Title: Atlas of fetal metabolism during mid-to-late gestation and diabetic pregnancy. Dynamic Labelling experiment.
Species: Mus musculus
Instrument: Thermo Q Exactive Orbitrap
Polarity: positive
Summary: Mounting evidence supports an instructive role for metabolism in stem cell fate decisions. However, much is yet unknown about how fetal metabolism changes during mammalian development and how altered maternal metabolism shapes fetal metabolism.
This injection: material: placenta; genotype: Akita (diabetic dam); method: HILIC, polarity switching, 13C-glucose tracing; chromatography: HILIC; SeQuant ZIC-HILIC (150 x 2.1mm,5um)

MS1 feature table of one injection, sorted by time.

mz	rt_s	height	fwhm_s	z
226.904	817	9.8e3	111	-
326.880	817	5.8e3	104	-
380.872	817	5.3e3	64	-
160.901	817	4.1e3	191	-
78.956	817	3.2e3	54	-
365.038	817	2.9e3	13	-
304.898	820	1.4e4	231	-
112.108	820	9.3e3	64	-
280.095	820	4.5e3	301	-
445.118	820	3.8e3	145	-
191.163	820	3.6e3	164	-
426.839	820	3.4e3	31	-
195.137	820	3.1e3	54	-
105.070	820	3.1e3	98	-
73.065	820	2.9e3	34	-
120.023	824	4.9e4	44	-
95.061	824	4.6e4	934	-
104.097	824	7.0e3	17	-
344.226	824	4.6e3	174	-
357.988	824	4.3e3	67	-
370.232	824	4.1e3	669	-
182.084	824	3.4e3	20	-
104.091	824	3.1e3	20	-
178.955	824	3.0e3	30	-
278.914	824	2.9e3	74	-
104.110	827	5.9e4	27	-
175.112	827	2.4e4	14	-
104.102	827	2.4e4	24	-
396.914	827	7.6e3	297	-
366.872	827	7.0e3	107	-
290.883	827	5.8e3	94	-
264.888	827	4.6e3	164	-
303.902	827	4.1e3	260	-
114.119	827	4.0e3	144	-
322.865	827	3.3e3	47	-
110.105	827	3.2e3	164	-
120.102	827	3.1e3	13	-
142.026	827	2.7e3	57	-
105.104	830	3.8e4	24	-
362.021	830	4.9e3	168	-
255.231	830	2.6e3	44	-
104.113	833	1.2e4	24	-
126.055	833	6.1e3	97	-
104.116	833	4.9e3	24	-
129.957	833	4.3e3	174	-
93.070	833	3.1e3	37	-
300.884	837	5.8e3	171	-
102.128	837	4.7e3	70	-
110.096	837	3.5e3	201	-
446.843	837	3.2e3	23	-
292.875	837	3.1e3	44	-
151.625	840	6.9e3	23	-
476.850	840	3.3e3	164	-
265.917	840	2.4e3	27	-
316.187	844	4.8e3	217	-
126.066	844	2.8e3	44	-
143.070	844	2.7e3	37	-
399.143	847	3.6e3	266	-
346.880	847	3.0e3	40	-
413.211	850	3.1e3	13	-
130.957	850	2.4e3	20	-
112.108	854	8.7e3	33	-
140.959	854	6.3e3	237	-
134.117	854	4.0e3	30	-
225.123	854	3.1e3	27	-
246.921	854	3.0e3	121	-
81.045	854	2.3e3	27	-
112.116	857	8.2e3	246	-
278.902	857	7.6e3	244	-
445.163	857	2.8e3	23	-
133.086	857	2.4e3	40	-
212.111	860	5.5e3	110	-
202.933	860	4.5e3	207	-
203.052	860	3.6e3	339	-
112.118	860	3.3e3	61	-
137.025	860	3.1e3	80	-
710.217	860	3.1e3	30	-
212.061	860	3.0e3	57	-
250.993	860	2.9e3	27	-
406.221	860	2.5e3	30	-
156.110	860	2.0e3	37	-
268.162	864	5.3e3	17	-
290.170	864	4.3e3	17	-
212.074	864	3.8e3	71	-
139.123	864	3.5e3	200	-
392.286	864	2.6e3	30	-
138.066	864	2.4e3	31	-
453.878	864	2.4e3	27	-
152.070	864	2.3e3	17	-
189.125	867	1.7e4	27	-
123.594	867	6.9e3	24	-
247.178	867	5.8e3	24	-
212.127	867	4.4e3	54	-
189.148	867	3.6e3	17	-
199.096	867	3.2e3	117	-
211.116	871	1.6e4	23	-
404.173	871	1.0e4	37	-
400.221	871	9.4e3	27	-
233.097	871	5.0e3	17	-
216.122	871	4.5e3	41	-
391.959	871	3.5e3	180	-
227.200	871	3.0e3	44	-
172.169	871	3.0e3	94	-
126.054	871	2.9e3	40	-
250.999	871	2.5e3	71	-
144.113	874	5.3e4	27	1
257.179	874	5.1e4	27	-
233.149	874	4.8e4	27	1
190.131	874	3.4e4	23	-
234.133	874	1.7e4	30	-
172.107	874	1.3e4	23	-
215.138	874	1.3e4	24	-
318.938	874	1.3e4	559	-
198.112	874	9.6e3	34	-
131.118	874	7.5e3	27	-
122.071	874	5.3e3	37	-
126.102	874	5.0e3	34	-
243.936	874	4.3e3	144	-
256.176	874	4.2e3	20	-
132.102	874	4.0e3	213	-
300.927	874	3.9e3	131	-
215.015	874	3.2e3	37	-
186.185	874	2.6e3	44	-
113.096	874	2.3e3	23	-
225.184	874	2.3e3	27	-
112.108	877	7.2e3	50	-
322.909	877	6.7e3	164	-
265.111	877	6.7e3	44	-
239.169	877	6.0e3	27	-
273.141	877	5.7e3	27	-
149.117	877	3.8e3	515	-
96.064	877	3.2e3	147	-
151.086	877	2.9e3	84	-
129.127	877	2.8e3	124	-
388.252	877	2.8e3	110	-
202.107	877	2.6e3	20	-
202.885	877	2.6e3	41	-
168.101	877	2.2e3	23	-
173.136	881	4.6e3	743	-
180.101	881	3.5e3	256	-
140.107	881	3.2e3	154	-
380.872	881	2.9e3	51	-
299.257	881	2.6e3	213	-
305.898	881	2.3e3	20	-
356.890	884	3.0e3	20	-
264.158	884	2.7e3	47	-
98.984	884	2.6e3	54	-
165.091	884	2.3e3	40	-
188.091	884	2.1e3	47	-
212.081	887	1.1e4	67	-
218.936	887	6.0e3	227	-
192.122	887	3.3e3	20	-
300.201	887	2.7e3	34	-
319.937	887	2.2e3	27	-
354.209	891	2.9e3	127	-
271.225	894	2.3e3	47	-
124.937	898	2.4e3	20	-
463.145	898	2.4e3	51	-
228.006	898	2.4e3	20	-
166.086	898	2.3e3	20	-
212.114	901	4.2e3	37	-
317.941	901	3.5e3	227	-
171.100	904	3.7e3	201	-
102.128	904	2.9e3	90	-
113.109	911	4.0e3	236	-
544.804	911	3.1e3	90	-
198.123	911	2.8e3	101	-
634.828	911	2.3e3	20	-
213.111	911	2.2e3	30	-
234.064	914	2.6e3	34	-
78.956	914	2.2e3	70	-
96.089	918	3.1e3	123	-
115.087	918	2.6e3	64	-
364.864	918	2.2e3	30	-
136.112	921	2.6e3	30	-
322.865	921	2.6e3	40	-
126.066	921	2.2e3	17	-
142.026	921	2.0e3	27	-
379.898	924	2.8e3	56	-
149.096	924	2.7e3	60	-
466.827	924	2.5e3	57	-
354.908	924	2.4e3	20	-
111.092	924	2.0e3	17	-
454.813	928	2.7e3	23	-
112.108	931	5.9e3	30	-
253.179	931	2.5e3	106	-
126.055	934	3.3e3	73	-
195.137	934	3.0e3	97	-
85.065	934	2.3e3	36	-
620.789	938	2.7e3	46	-
357.988	938	2.5e3	40	-
426.838	938	2.5e3	54	-
300.200	938	2.0e3	30	-
251.200	941	2.6e3	46	-
103.087	941	2.5e3	70	-
249.184	941	2.2e3	53	-
191.053	948	4.8e3	595	-
151.050	948	3.0e3	30	-
303.213	948	2.8e3	13	-
99.081	948	2.6e3	43	-
